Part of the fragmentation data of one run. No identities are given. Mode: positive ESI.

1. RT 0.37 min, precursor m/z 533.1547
peak 161.0274 43
peak 182.0327 141
peak 191.0388 323
peak 200.0437 234
peak 209.0481 32
peak 251.0611 35
peak 261.0287 81
peak 263.0594 172
peak 272.0646 411
peak 279.0382 67
peak 281.0695 200
peak 321.0484 133
peak 332.0866 38
peak 344.0854 87
peak 353.0925 461
peak 362.0962 999
peak 363.1020 66
peak 381.0682 54

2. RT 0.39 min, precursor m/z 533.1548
peak 182.0339 176
peak 191.0395 340
peak 200.0448 221
peak 251.0590 31
peak 261.0259 139
peak 263.0599 202
peak 272.0650 562
peak 279.0387 128
peak 281.0701 219
peak 302.0738 34
peak 321.0503 87
peak 344.0863 153
peak 353.0910 417
peak 354.0934 33
peak 362.0970 999
peak 363.0570 34
peak 363.0988 97
peak 381.0725 44

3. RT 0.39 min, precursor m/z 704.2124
peak 145.0495 44
peak 163.0602 116
peak 281.0703 21
peak 325.1130 53
peak 353.0912 36
peak 362.0965 280
peak 363.0971 23
peak 365.1056 999
peak 366.1083 57

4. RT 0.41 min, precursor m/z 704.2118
peak 145.0496 53
peak 163.0603 136
peak 272.0664 30
peak 325.1126 52
peak 353.0924 51
peak 362.0968 284
peak 363.0977 22
peak 365.1056 999
peak 366.1092 66

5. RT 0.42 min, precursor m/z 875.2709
peak 353.0911 48
peak 362.0968 999
peak 363.0992 85
peak 533.1550 106
peak 533.6533 63

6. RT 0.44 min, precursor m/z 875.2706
peak 353.0911 36
peak 362.0970 999
peak 363.0981 65
peak 533.1556 117
peak 533.6563 38

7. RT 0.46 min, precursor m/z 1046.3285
peak 163.0605 41
peak 325.1125 61
peak 343.1229 54
peak 362.0961 999
peak 363.0984 72
peak 364.0901 26
peak 365.1053 123
peak 533.1532 350
peak 533.6566 156
peak 534.1599 55
peak 534.6564 22
peak 535.1499 20

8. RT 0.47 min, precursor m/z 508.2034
peak 103.0546 28
peak 120.0809 999
peak 121.0845 144
peak 127.0404 20
peak 131.0504 38
peak 132.0536 22
peak 145.0493 28
peak 149.0616 73
peak 166.0868 704
peak 167.0894 88
peak 365.1055 127

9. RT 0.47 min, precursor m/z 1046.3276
peak 163.0603 53
peak 325.1118 79
peak 343.1246 34
peak 362.0972 999
peak 363.0987 77
peak 364.0970 26
peak 365.1046 179
peak 366.1073 21
peak 533.1534 418
peak 533.6557 223
peak 534.1544 76

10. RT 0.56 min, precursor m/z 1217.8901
peak 163.0562 25
peak 325.1140 50
peak 343.1231 106
peak 353.0875 27
peak 360.1487 52
peak 362.0970 999
peak 363.0963 110
peak 364.0899 42
peak 365.1048 186
peak 366.1319 46
peak 533.1538 984
peak 533.6578 407
peak 534.1532 109
peak 534.6669 36
peak 704.2097 70
peak 704.7075 50
peak 876.2964 28

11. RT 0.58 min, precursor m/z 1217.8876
peak 163.0595 92
peak 164.0654 22
peak 325.1107 70
peak 343.1245 46
peak 353.0844 32
peak 360.1505 49
peak 361.1506 30
peak 362.0968 999
peak 363.0984 74
peak 365.1034 113
peak 435.1205 32
peak 533.1551 730
peak 533.6538 287
peak 534.1601 78
peak 534.6542 24
peak 704.2057 91
peak 705.2199 24
peak 876.2890 33

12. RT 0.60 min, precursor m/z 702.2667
peak 127.0379 24
peak 145.0495 140
peak 163.0601 351
peak 164.0643 37
peak 191.0376 26
peak 200.0452 37
peak 263.0576 29
peak 272.0667 77
peak 281.0730 74
peak 321.0475 32
peak 325.1130 150
peak 326.1196 29
peak 343.1243 50
peak 344.0855 43
peak 353.0916 176
peak 362.0967 999
peak 363.1022 64
peak 365.1056 127

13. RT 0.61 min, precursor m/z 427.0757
peak 98.9836 86
peak 154.0200 84
peak 171.0003 108
peak 171.0243 81
peak 177.0061 159
peak 182.0436 96
peak 185.0078 95
peak 189.0128 123
peak 200.0444 93
peak 201.0108 130
peak 203.0174 85
peak 219.0196 181
peak 261.0273 752
peak 262.0262 153
peak 265.0496 85
peak 279.0391 999
peak 280.0386 152
peak 297.0531 249

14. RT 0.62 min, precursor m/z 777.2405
peak 180.9301 93
peak 181.0640 86
peak 272.0645 149
peak 276.9991 142
peak 278.0079 175
peak 302.0762 90
peak 337.0191 184
peak 353.0883 150
peak 362.0983 795
peak 363.0945 210
peak 365.1043 98
peak 397.0473 300
peak 415.0518 87
peak 433.0184 532
peak 434.0235 139
peak 435.0123 170
peak 435.1275 999
peak 436.1282 187

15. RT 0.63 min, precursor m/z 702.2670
peak 127.0393 41
peak 145.0491 131
peak 163.0605 446
peak 191.0385 26
peak 200.0423 21
peak 263.0606 60
peak 272.0646 85
peak 281.0710 67
peak 325.1125 137
peak 343.1225 39
peak 344.0869 48
peak 353.0934 216
peak 362.0966 999
peak 363.1006 47
peak 365.1075 182

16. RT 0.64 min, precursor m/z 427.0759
peak 124.9902 99
peak 137.1122 86
peak 138.0573 102
peak 161.0000 95
peak 170.9961 110
peak 179.0241 94
peak 185.0163 105
peak 195.0215 117
peak 219.0210 128
peak 237.0275 100
peak 237.0603 84
peak 261.0309 830
peak 262.0300 109
peak 263.0370 89
peak 279.0396 999
peak 280.0432 86
peak 321.0437 144
peak 354.0822 79

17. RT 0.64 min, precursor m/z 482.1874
peak 140.0685 999
peak 141.0763 80
peak 145.0126 53
peak 177.0084 52
peak 190.0187 63
peak 208.0366 58
peak 209.0770 72
peak 213.9682 60
peak 220.1167 121
peak 238.9942 60
peak 243.0506 90
peak 248.0404 89
peak 261.0436 67
peak 277.0064 61
peak 279.0409 109
peak 353.0893 72
peak 365.1163 68
peak 437.0974 56

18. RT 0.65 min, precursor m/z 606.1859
peak 85.0279 71
peak 166.0849 66
peak 191.0388 144
peak 200.0452 176
peak 221.1241 63
peak 252.0547 76
peak 255.0620 105
peak 261.0242 105
peak 264.0699 233
peak 272.0638 158
peak 344.0953 95
peak 351.0760 77
peak 353.0906 78
peak 362.0975 999
peak 363.1042 84
peak 365.1048 274
peak 425.9578 63
peak 435.1199 307

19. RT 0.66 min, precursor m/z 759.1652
peak 163.0624 71
peak 261.0293 169
peak 279.0412 402
peak 280.0399 77
peak 321.0474 418
peak 322.0580 142
peak 343.1358 54
peak 393.0643 89
peak 417.0479 210
peak 418.0434 92
peak 419.0470 158
peak 435.0605 272
peak 437.0554 121
peak 483.1016 999
peak 484.1148 130
peak 543.1298 86
peak 603.1395 218
peak 604.1530 73

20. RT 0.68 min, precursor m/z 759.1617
peak 261.0262 255
peak 279.0379 747
peak 297.0523 86
peak 321.0508 999
peak 393.0638 126
peak 417.0459 293
peak 419.0490 183
peak 435.0591 388
peak 436.0507 84
peak 437.0597 111
peak 438.0735 94
peak 483.1018 859
peak 484.1101 218
peak 485.1061 101
peak 511.6176 82
peak 513.1121 109
peak 603.1426 597
peak 604.1522 276

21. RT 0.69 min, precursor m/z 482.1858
peak 140.0670 999
peak 145.0043 73
peak 182.9817 106
peak 189.0097 82
peak 198.9969 56
peak 199.9718 66
peak 207.0248 104
peak 228.9820 85
peak 229.9957 62
peak 243.9775 63
peak 261.0255 119
peak 276.0389 61
peak 279.0344 79
peak 292.0289 59
peak 313.0034 58
peak 365.1048 59
peak 366.1117 59
peak 435.1164 57

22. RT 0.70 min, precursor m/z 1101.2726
peak 321.0465 80
peak 365.1198 101
peak 417.0418 107
peak 426.6615 66
peak 435.0546 265
peak 437.0575 169
peak 481.5684 62
peak 483.1046 207
peak 514.5859 73
peak 533.1535 63
peak 603.1409 999
peak 604.1426 305
peak 723.1823 171
peak 724.1826 117
peak 759.1650 563
peak 760.1577 111
peak 761.1638 205
peak 762.1534 77

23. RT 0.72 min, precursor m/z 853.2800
peak 126.0557 43
peak 168.0652 66
peak 204.0853 130
peak 339.0964 40
peak 365.1068 176
peak 366.1051 38
peak 391.0909 44
peak 402.0694 40
peak 436.1234 47
peak 494.0047 50
peak 511.1632 999
peak 512.1774 293
peak 531.0382 39
peak 567.1204 36
peak 603.1865 40
peak 633.0184 43
peak 641.0963 35
peak 789.5261 36

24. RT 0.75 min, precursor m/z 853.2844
peak 204.0852 80
peak 205.0891 81
peak 279.0357 67
peak 321.1654 54
peak 337.0852 38
peak 362.0875 40
peak 365.1045 228
peak 366.1408 71
peak 373.0767 47
peak 435.1447 60
peak 483.1115 82
peak 511.1649 999
peak 512.1661 197
peak 512.4594 52
peak 513.1633 58
peak 538.0536 40
peak 583.9457 38
peak 680.9901 39

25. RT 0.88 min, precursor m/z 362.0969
peak 85.0492 310
peak 97.0307 368
peak 127.0390 490
peak 145.0473 431
peak 146.0223 338
peak 148.0216 300
peak 152.9845 381
peak 191.0382 946
peak 204.9400 308
peak 219.0162 865
peak 243.0170 298
peak 257.1389 298
peak 269.9097 298
peak 279.0367 999
peak 305.0954 555
peak 321.0537 482
peak 344.0914 298
peak 347.1016 530

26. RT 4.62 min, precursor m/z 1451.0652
peak 164.1045 154
peak 200.1323 167
peak 226.1203 85
peak 277.1928 684
peak 278.1899 136
peak 305.1869 999
peak 306.1876 109
peak 402.2445 100
peak 515.3287 332
peak 862.4779 95
peak 1437.0801 156
peak 1437.3021 257
peak 1437.5483 340
peak 1437.8130 272
peak 1438.0554 317
peak 1438.3182 239
peak 1438.5559 102
peak 1438.8059 125

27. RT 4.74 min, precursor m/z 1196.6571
peak 169.1329 379
peak 197.1265 354
peak 205.1163 517
peak 211.1434 320
peak 226.1211 325
peak 227.1778 390
peak 255.1692 551
peak 311.1987 329
peak 339.1907 349
peak 426.2316 317
peak 436.2432 317
peak 453.2469 377
peak 552.3161 450
peak 572.3328 352
peak 784.9382 379
peak 862.4705 534
peak 1143.6486 999
peak 1144.6625 372

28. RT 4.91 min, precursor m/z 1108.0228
peak 101.0744 115
peak 115.0817 132
peak 198.1227 125
peak 211.1458 163
peak 226.1188 832
peak 248.1245 158
peak 257.1244 117
peak 328.1501 94
peak 345.1769 999
peak 346.1794 110
peak 408.2610 197
peak 436.2562 354
peak 555.3081 197
peak 556.3199 195
peak 640.3896 94
peak 780.4251 297
peak 781.4371 167
peak 782.4326 139

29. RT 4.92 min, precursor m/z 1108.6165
peak 115.0848 88
peak 183.1484 234
peak 198.1241 87
peak 211.1457 87
peak 226.1190 725
peak 227.1204 107
peak 328.1486 153
peak 345.1791 999
peak 346.1789 160
peak 347.1821 88
peak 436.2586 457
peak 437.2704 113
peak 470.2480 90
peak 555.3108 202
peak 598.2988 201
peak 780.4281 190
peak 781.4344 88
peak 835.9526 84

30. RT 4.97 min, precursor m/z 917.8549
peak 129.1033 334
peak 183.1510 511
peak 198.1261 201
peak 200.1398 225
peak 211.1457 551
peak 226.1177 999
peak 245.1280 199
peak 309.1504 216
peak 323.1720 339
peak 327.1647 310
peak 342.1832 180
peak 354.1736 390
peak 507.2262 193
peak 511.2981 170
peak 587.3546 167
peak 598.3096 250
peak 624.3726 214
peak 729.3986 184

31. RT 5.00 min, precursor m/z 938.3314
peak 110.0702 278
peak 183.1492 696
peak 211.1447 579
peak 212.1393 260
peak 226.1186 999
peak 226.1545 232
peak 295.1775 238
peak 298.1720 275
peak 323.1734 343
peak 354.1776 421
peak 408.2221 224
peak 436.2536 418
peak 453.2425 217
peak 507.2200 315
peak 511.2958 250
peak 624.3702 579
peak 640.3711 247
peak 697.3652 322

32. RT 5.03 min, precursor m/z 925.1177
peak 110.0731 255
peak 169.1309 253
peak 183.1496 685
peak 211.1473 330
peak 226.1196 999
peak 226.1572 183
peak 309.1548 196
peak 323.1714 373
peak 354.1813 304
peak 436.2569 260
peak 453.2476 312
peak 507.2167 220
peak 511.2863 236
peak 565.3084 194
peak 624.3652 220
peak 640.3635 203
peak 697.3672 205
peak 922.0030 205

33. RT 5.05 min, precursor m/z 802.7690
peak 84.0439 209
peak 169.1333 238
peak 183.1503 632
peak 197.1264 241
peak 198.1216 299
peak 211.1453 502
peak 217.1341 240
peak 226.1195 999
peak 226.1521 251
peak 323.1694 221
peak 325.2320 223
peak 339.2015 328
peak 354.1747 214
peak 396.2204 212
peak 436.2568 221
peak 511.2784 214
peak 631.3699 226
peak 770.4709 223

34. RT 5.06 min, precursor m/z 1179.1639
peak 183.1459 270
peak 211.1446 282
peak 226.1171 999
peak 227.1283 137
peak 260.1043 161
peak 323.1702 209
peak 341.1852 636
peak 342.1860 141
peak 436.2544 247
peak 507.2234 140
peak 511.2913 125
peak 598.3062 221
peak 624.3729 174
peak 640.3795 129
peak 887.4645 195
peak 888.4772 126
peak 1059.6145 183
peak 1060.6277 136

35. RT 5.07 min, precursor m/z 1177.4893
peak 183.1493 286
peak 198.1252 156
peak 211.1403 186
peak 226.1188 999
peak 227.1244 137
peak 323.1718 315
peak 327.1754 144
peak 341.1832 623
peak 342.1832 273
peak 408.2640 180
peak 436.2559 236
peak 440.2536 136
peak 511.2853 259
peak 533.3043 146
peak 624.3688 158
peak 905.4825 221
peak 946.5290 177
peak 1059.6133 185

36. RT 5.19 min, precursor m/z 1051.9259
peak 155.1183 317
peak 169.1359 249
peak 183.1502 631
peak 197.1297 196
peak 198.1292 312
peak 203.1221 424
peak 205.1177 172
peak 211.1427 408
peak 226.1193 999
peak 231.1178 168
peak 323.1728 441
peak 339.2027 211
peak 436.2619 313
peak 511.2852 219
peak 598.2990 171
peak 624.3723 314
peak 697.3657 161
peak 836.5256 217

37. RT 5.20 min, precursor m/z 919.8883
peak 183.1493 570
peak 198.1238 181
peak 211.1437 534
peak 217.1330 177
peak 226.1182 999
peak 226.1561 170
peak 243.1454 189
peak 245.1272 229
peak 268.1297 223
peak 323.1699 352
peak 327.1655 243
peak 354.1776 546
peak 436.2535 196
peak 507.2217 235
peak 511.2886 215
peak 624.3753 312
peak 640.3595 196
peak 753.4525 175

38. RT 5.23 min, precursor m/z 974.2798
peak 110.0705 299
peak 115.0862 166
peak 136.0741 175
peak 155.1174 172
peak 169.1342 221
peak 183.1493 601
peak 198.1246 191
peak 203.1223 246
peak 211.1433 222
peak 226.1187 999
peak 298.1880 168
peak 309.1558 160
peak 323.1709 207
peak 339.2011 210
peak 354.1767 358
peak 448.2357 281
peak 470.2417 166
peak 729.4081 174

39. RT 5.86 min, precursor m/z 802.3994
peak 152.0693 29
peak 220.0394 215
peak 221.0413 31
peak 250.0546 51
peak 263.2389 36
peak 268.0564 42
peak 286.0669 76
peak 294.0873 31
peak 337.2743 999
peak 338.2790 176
peak 339.2767 28
peak 430.1136 29
peak 437.1908 38
peak 466.1436 34
peak 483.6537 29
peak 556.3091 88
peak 640.3514 37
peak 766.3708 28

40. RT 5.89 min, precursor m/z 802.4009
peak 97.1011 49
peak 137.1421 39
peak 142.0227 40
peak 188.0946 50
peak 210.0680 41
peak 220.0381 213
peak 226.1103 41
peak 250.0485 76
peak 268.0650 59
peak 337.2750 999
peak 338.2803 234
peak 341.1427 43
peak 466.1323 50
peak 501.0003 46
peak 556.2896 41
peak 691.5129 45
peak 718.9020 41
peak 730.0580 51

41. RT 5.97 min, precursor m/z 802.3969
peak 106.0672 78
peak 122.0608 93
peak 137.1567 63
peak 140.0700 136
peak 152.0697 178
peak 220.0365 184
peak 250.0471 94
peak 294.0728 96
peak 337.2713 999
peak 338.2801 224
peak 478.2876 74
peak 538.2932 274
peak 539.2965 94
peak 556.3038 891
peak 557.3112 290
peak 586.3099 106
peak 604.3283 129
peak 766.3712 69

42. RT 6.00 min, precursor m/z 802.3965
peak 122.0589 59
peak 140.0704 139
peak 152.0693 206
peak 170.0866 84
peak 188.0904 181
peak 220.0358 174
peak 294.0699 155
peak 337.2745 893
peak 338.2764 269
peak 350.1435 56
peak 538.2942 223
peak 539.3005 190
peak 556.3021 999
peak 557.3073 266
peak 586.3096 69
peak 587.3135 72
peak 587.9351 63
peak 802.3932 59

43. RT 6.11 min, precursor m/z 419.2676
peak 211.0999 126
peak 229.1124 217
peak 247.1217 532
peak 248.1254 84
peak 265.1325 999
peak 266.1356 110
peak 283.1420 107

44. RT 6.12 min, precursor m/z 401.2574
peak 211.0994 202
peak 215.0410 20
peak 229.1087 212
peak 230.1102 23
peak 247.1223 608
peak 248.1244 70
peak 249.1556 93
peak 250.0491 21
peak 250.1559 70
peak 265.1328 999
peak 266.1346 126
peak 267.1306 24
peak 269.1334 22
peak 283.1401 162
peak 309.1937 22
peak 366.3605 24

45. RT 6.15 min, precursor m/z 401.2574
peak 135.0831 37
peak 151.0071 44
peak 211.1018 134
peak 221.9255 52
peak 229.1088 195
peak 230.9392 38
peak 247.0844 70
peak 247.1210 445
peak 249.1544 99
peak 250.9477 54
peak 265.1327 999
peak 266.1380 56
peak 283.1404 78
peak 288.1589 37
peak 309.1688 58
peak 316.9870 47
peak 340.2135 36
peak 385.2798 66

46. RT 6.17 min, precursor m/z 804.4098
peak 122.0582 37
peak 188.0947 36
peak 220.0369 221
peak 230.1107 44
peak 250.0515 98
peak 286.0725 49
peak 321.0021 41
peak 338.2749 36
peak 339.2887 999
peak 340.2900 147
peak 448.1389 48
peak 466.1212 48
peak 498.4095 49
peak 543.0464 42
peak 556.3051 63
peak 558.3272 53
peak 559.3189 42
peak 699.1661 37

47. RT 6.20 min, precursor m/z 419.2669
peak 149.0105 130
peak 164.9836 113
peak 172.9548 91
peak 211.1007 137
peak 215.0196 75
peak 229.1118 263
peak 247.1225 500
peak 251.9965 67
peak 265.1330 999
peak 266.0171 63
peak 266.1342 115
peak 283.1440 144
peak 331.1531 72
peak 340.2854 53
peak 359.0820 54
peak 399.1003 57
peak 417.2600 61
peak 419.2677 102

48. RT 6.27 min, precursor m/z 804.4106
peak 140.0690 76
peak 152.0705 158
peak 188.0926 91
peak 206.1071 100
peak 220.0363 166
peak 339.2903 999
peak 340.2890 232
peak 350.1416 88
peak 480.3045 105
peak 540.3071 135
peak 558.3142 463
peak 559.3235 232
peak 570.3218 71
peak 588.3269 114
peak 606.3486 122
peak 768.3920 68
peak 769.4043 102
peak 804.4198 67

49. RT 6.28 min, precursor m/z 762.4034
peak 104.1079 77
peak 147.1199 79
peak 184.0731 429
peak 188.0910 103
peak 220.0369 112
peak 268.0697 90
peak 364.9755 90
peak 392.7228 72
peak 438.2892 110
peak 470.4802 77
peak 499.0350 77
peak 499.3052 88
peak 516.3100 999
peak 517.3086 332
peak 528.2988 90
peak 544.0746 80
peak 622.0300 77
peak 762.4131 88

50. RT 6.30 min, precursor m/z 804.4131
peak 104.1079 117
peak 122.0605 134
peak 124.0778 98
peak 134.0601 99
peak 140.0768 74
peak 152.0709 168
peak 220.0359 274
peak 294.0732 116
peak 339.2908 974
peak 340.2912 395
peak 341.2933 81
peak 540.3072 276
peak 547.0302 72
peak 558.3177 999
peak 559.3195 329
peak 588.3392 163
peak 589.3544 78
peak 606.7071 69

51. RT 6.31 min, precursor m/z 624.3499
peak 136.0742 22
peak 331.9541 23
peak 337.2768 83
peak 393.9692 28
peak 415.9723 24
peak 455.9880 30
peak 475.9941 44
peak 477.9890 37
peak 540.0053 129
peak 541.0065 22
peak 558.0150 52
peak 570.3182 27
peak 622.0281 999

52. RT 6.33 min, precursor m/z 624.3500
peak 331.9542 28
peak 337.2719 28
peak 393.9734 31
peak 413.9758 26
peak 475.9948 32
peak 477.9878 60
peak 540.0052 143
peak 541.0085 27
peak 558.0161 48
peak 570.3216 21
peak 622.0289 999

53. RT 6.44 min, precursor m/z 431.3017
peak 112.0285 208
peak 131.0024 276
peak 149.0117 306
peak 167.0231 581
peak 203.1116 260
peak 212.1161 78
peak 223.0490 999
peak 224.0533 67
peak 239.1301 174
peak 257.1427 258
peak 257.2104 113
peak 275.1537 838
peak 276.1558 77
peak 293.1642 433
peak 294.1967 295
peak 331.1797 618
peak 349.1894 634
peak 350.1938 72

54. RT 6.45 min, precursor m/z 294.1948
peak 95.0847 73
peak 98.9758 56
peak 109.1013 64
peak 112.0248 66
peak 112.9922 71
peak 131.0019 400
peak 149.0123 524
peak 167.0230 472
peak 183.1732 106
peak 223.0485 449
peak 239.1340 256
peak 257.1463 327
peak 257.2111 85
peak 258.1436 58
peak 275.1534 999
peak 276.1544 170
peak 277.1565 48
peak 279.1526 51

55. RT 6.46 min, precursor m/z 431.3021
peak 112.0283 226
peak 131.0019 445
peak 149.0119 297
peak 167.0215 721
peak 185.0342 130
peak 203.1120 513
peak 223.0488 999
peak 239.1347 202
peak 257.1432 249
peak 275.1537 817
peak 276.1565 137
peak 293.1651 462
peak 294.1946 359
peak 294.6955 180
peak 331.1786 660
peak 332.1844 94
peak 349.1891 715
peak 350.1938 113

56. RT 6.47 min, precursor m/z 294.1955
peak 95.0862 37
peak 98.9723 64
peak 100.9921 54
peak 103.0217 53
peak 112.0301 39
peak 112.9907 63
peak 131.0024 365
peak 134.9992 44
peak 149.0136 348
peak 167.0244 320
peak 183.1768 69
peak 185.0327 69
peak 223.0497 274
peak 239.1304 141
peak 257.1424 352
peak 275.1539 999
peak 276.1576 60
peak 277.1599 46

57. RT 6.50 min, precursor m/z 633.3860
peak 149.0147 69
peak 180.9551 74
peak 239.1310 154
peak 257.1420 188
peak 257.2129 74
peak 275.1527 999
peak 276.1568 85
peak 293.1636 438
peak 294.1670 97
peak 311.1757 63
peak 313.1717 171
peak 314.1712 115
peak 331.1811 371
peak 332.1926 87
peak 349.1856 99
peak 359.1724 655
peak 377.1842 271
peak 513.3589 87

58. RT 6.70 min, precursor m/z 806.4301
peak 122.0620 60
peak 152.0714 185
peak 170.0804 119
peak 188.0923 112
peak 220.0359 124
peak 294.0702 94
peak 341.3045 999
peak 342.3046 221
peak 343.3269 50
peak 394.8989 60
peak 482.3197 110
peak 542.3240 192
peak 543.3361 57
peak 560.3342 748
peak 561.3397 254
peak 562.3317 73
peak 590.3464 147
peak 608.3793 63

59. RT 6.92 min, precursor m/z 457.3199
peak 239.1324 163
peak 240.1368 30
peak 257.1429 202
peak 258.1441 33
peak 275.1529 999
peak 276.1577 96
peak 277.1567 29
peak 277.1848 60
peak 293.1632 452
peak 294.1666 86
peak 311.1731 64

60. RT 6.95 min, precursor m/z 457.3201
peak 239.1326 140
peak 257.1422 239
peak 258.1471 34
peak 275.1534 999
peak 276.1555 105
peak 277.1547 33
peak 277.1863 66
peak 293.1638 451
peak 294.1681 60
peak 311.1745 56

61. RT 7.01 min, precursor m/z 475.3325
peak 239.1355 75
peak 257.1433 280
peak 258.1425 24
peak 275.1536 999
peak 276.1592 185
peak 293.1622 498
peak 294.1647 58
peak 297.0518 30
peak 311.1710 80
peak 312.1769 33
peak 457.3137 28

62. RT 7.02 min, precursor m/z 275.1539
peak 84.9574 23
peak 110.9982 17
peak 133.0498 20
peak 145.0656 20
peak 155.0088 17
peak 161.0145 17
peak 174.1033 19
peak 191.9163 23
peak 202.0563 17
peak 211.9618 17
peak 232.1849 17
peak 239.1317 206
peak 247.1074 20
peak 257.1422 291
peak 258.1431 56
peak 260.1784 36
peak 273.1486 25
peak 275.1532 999

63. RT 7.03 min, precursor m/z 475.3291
peak 100.9496 21
peak 131.0021 21
peak 150.0647 20
peak 239.1316 129
peak 257.1428 204
peak 258.1493 44
peak 275.1543 999
peak 276.1543 120
peak 284.0484 22
peak 293.1653 413
peak 294.1678 75
peak 298.1685 23
peak 311.1752 33
peak 399.0929 23
peak 457.3221 32

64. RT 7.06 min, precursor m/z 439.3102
peak 114.9345 42
peak 124.9950 48
peak 136.9348 40
peak 140.0674 44
peak 153.9951 46
peak 220.0902 47
peak 221.0721 42
peak 239.1348 156
peak 240.1298 60
peak 257.1430 259
peak 264.9392 38
peak 275.1536 999
peak 276.1563 95
peak 293.1634 611
peak 294.1662 97
peak 298.1692 41
peak 366.1305 38
peak 409.0928 40

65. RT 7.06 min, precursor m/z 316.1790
peak 83.0765 47
peak 85.0675 70
peak 95.0832 47
peak 105.0340 59
peak 116.9871 61
peak 146.9846 47
peak 149.0608 303
peak 239.1310 158
peak 257.1389 330
peak 271.0984 63
peak 273.1131 48
peak 275.1544 999
peak 276.1563 115
peak 277.1861 59
peak 279.1421 55
peak 293.1636 394
peak 309.1414 86
peak 311.1766 71

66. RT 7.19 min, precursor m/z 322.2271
peak 98.9789 51
peak 112.0278 45
peak 112.9913 50
peak 131.0020 192
peak 132.0085 85
peak 149.0147 485
peak 161.0078 49
peak 167.0220 443
peak 174.9898 55
peak 207.0563 62
peak 223.0492 129
peak 267.1665 172
peak 273.0591 51
peak 285.1710 226
peak 285.2441 60
peak 286.1763 76
peak 303.1867 999
peak 304.1884 285

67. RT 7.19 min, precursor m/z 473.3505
peak 112.0281 286
peak 131.0023 331
peak 149.0125 317
peak 167.0238 391
peak 211.2052 78
peak 217.1274 420
peak 223.0495 923
peak 267.1655 150
peak 285.1745 282
peak 285.2408 229
peak 303.1852 999
peak 304.1873 204
peak 321.1966 288
peak 322.2237 521
peak 322.7266 206
peak 359.2100 568
peak 377.2209 563
peak 378.2215 74

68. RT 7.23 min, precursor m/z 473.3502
peak 112.0281 155
peak 131.0014 184
peak 149.0121 217
peak 167.0235 305
peak 217.1285 396
peak 223.0496 569
peak 226.1320 70
peak 267.1638 154
peak 285.1746 206
peak 285.2419 100
peak 303.1855 999
peak 304.1930 90
peak 321.1949 219
peak 322.2285 457
peak 322.7282 134
peak 359.2115 442
peak 360.2185 88
peak 377.2215 345

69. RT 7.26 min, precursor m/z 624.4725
peak 112.0290 20
peak 217.1284 160
peak 223.0499 57
peak 226.1332 37
peak 285.2432 31
peak 303.1851 60
peak 322.2267 432
peak 322.7289 162
peak 323.2328 37
peak 325.2358 999
peak 326.2389 67
peak 359.2120 93
peak 377.2216 66
peak 477.9899 23
peak 540.0101 55
peak 622.0299 474

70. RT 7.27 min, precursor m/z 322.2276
peak 88.0160 43
peak 109.1014 49
peak 123.1056 42
peak 131.0021 155
peak 134.9975 45
peak 149.0123 221
peak 167.0226 207
peak 185.0353 93
peak 223.0480 185
peak 229.2175 45
peak 229.2437 41
peak 267.1648 293
peak 268.1639 68
peak 285.1744 324
peak 285.2473 97
peak 286.1788 56
peak 303.1856 999
peak 304.1927 255

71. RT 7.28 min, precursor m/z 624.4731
peak 217.1282 89
peak 223.0494 52
peak 226.1344 23
peak 285.2435 26
peak 303.1827 43
peak 322.2270 258
peak 322.7299 94
peak 323.2298 20
peak 325.2359 999
peak 326.2381 82
peak 331.2337 21
peak 359.2116 68
peak 377.2227 55
peak 540.0090 65
peak 558.0177 21
peak 622.0303 557

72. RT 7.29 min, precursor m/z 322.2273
peak 95.0850 71
peak 98.9758 76
peak 109.0996 76
peak 112.9898 70
peak 131.0020 357
peak 149.0131 222
peak 153.0080 54
peak 167.0241 220
peak 168.0301 59
peak 171.0339 66
peak 212.2083 60
peak 223.0502 135
peak 267.1644 253
peak 271.1514 63
peak 285.1741 347
peak 285.2422 83
peak 303.1843 999
peak 304.1890 232

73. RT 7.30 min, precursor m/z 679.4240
peak 184.0742 58
peak 267.1624 131
peak 285.1741 216
peak 303.1852 999
peak 304.1883 105
peak 321.1955 275
peak 322.1992 58
peak 341.2007 113
peak 359.2117 494
peak 360.2183 135
peak 375.2524 255
peak 377.1817 55
peak 377.2235 159
peak 395.1953 40
peak 551.4008 85
peak 569.4096 173
peak 570.4082 88
peak 587.4187 78

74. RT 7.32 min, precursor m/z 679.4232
peak 184.0738 79
peak 267.1621 174
peak 285.1732 173
peak 303.1847 999
peak 304.1866 164
peak 321.1960 262
peak 341.2009 182
peak 359.2125 382
peak 360.2076 52
peak 375.2529 105
peak 376.2557 63
peak 377.1857 58
peak 377.2194 155
peak 395.1875 64
peak 551.3930 45
peak 569.4109 211
peak 570.4138 89
peak 587.4175 71

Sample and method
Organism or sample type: Homo sapiens
Instrument: maXis
Clinical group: healthy
Extract: methanol-water (4:1)
Material: breast milk
Method: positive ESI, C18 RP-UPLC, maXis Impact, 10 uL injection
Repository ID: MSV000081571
